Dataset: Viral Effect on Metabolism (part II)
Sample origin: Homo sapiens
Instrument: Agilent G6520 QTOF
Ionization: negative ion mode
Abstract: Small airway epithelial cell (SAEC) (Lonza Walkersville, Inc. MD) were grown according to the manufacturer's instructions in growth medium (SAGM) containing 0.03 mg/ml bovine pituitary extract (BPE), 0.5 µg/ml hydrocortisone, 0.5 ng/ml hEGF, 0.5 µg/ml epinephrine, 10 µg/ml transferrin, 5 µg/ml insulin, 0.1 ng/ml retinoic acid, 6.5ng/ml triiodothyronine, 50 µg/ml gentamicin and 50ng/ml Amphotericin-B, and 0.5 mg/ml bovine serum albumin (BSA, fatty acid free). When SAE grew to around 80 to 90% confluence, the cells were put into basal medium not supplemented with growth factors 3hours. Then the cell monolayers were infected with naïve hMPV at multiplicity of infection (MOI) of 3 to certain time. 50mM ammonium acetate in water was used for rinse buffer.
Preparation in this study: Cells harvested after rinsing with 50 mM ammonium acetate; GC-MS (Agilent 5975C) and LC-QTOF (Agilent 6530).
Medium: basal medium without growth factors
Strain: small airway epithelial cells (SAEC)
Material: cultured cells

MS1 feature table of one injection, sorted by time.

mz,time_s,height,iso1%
316.062,671,1.2e3,-
500.268,671,1.2e3,-
495.280,672,1.7e3,-
445.261,672,1.5e3,-
420.252,672,1.4e3,-
429.259,672,1.2e3,-
263.106,673,1.7e3,-
486.253,673,1.7e3,-
625.391,673,1.7e3,-
420.246,673,1.4e3,-
134.974,674,2.3e3,-
347.088,674,1.2e3,-
527.281,675,1.4e3,-
619.337,675,1.2e3,-
276.050,676,1.5e3,-
518.285,676,1.3e3,-
287.097,676,1.2e3,-
221.031,677,2.0e3,-
521.293,677,1.3e3,-
323.203,677,1.2e3,-
263.045,678,1.9e3,-
530.287,678,1.5e3,-
419.238,678,1.3e3,-
485.286,678,1.3e3,-
217.004,680,1.9e3,-
317.096,680,1.6e3,-
269.246,680,1.4e3,-
555.299,680,1.3e3,-
505.281,680,1.2e3,-
429.247,680,1.2e3,-
474.259,681,2.0e3,-
215.037,681,1.9e3,-
263.103,681,1.7e3,-
556.317,681,1.5e3,-
289.114,681,1.2e3,-
501.273,682,1.7e3,-
431.182,682,1.5e3,-
563.349,682,1.4e3,-
171.103,682,1.2e3,-
289.077,683,1.7e3,-
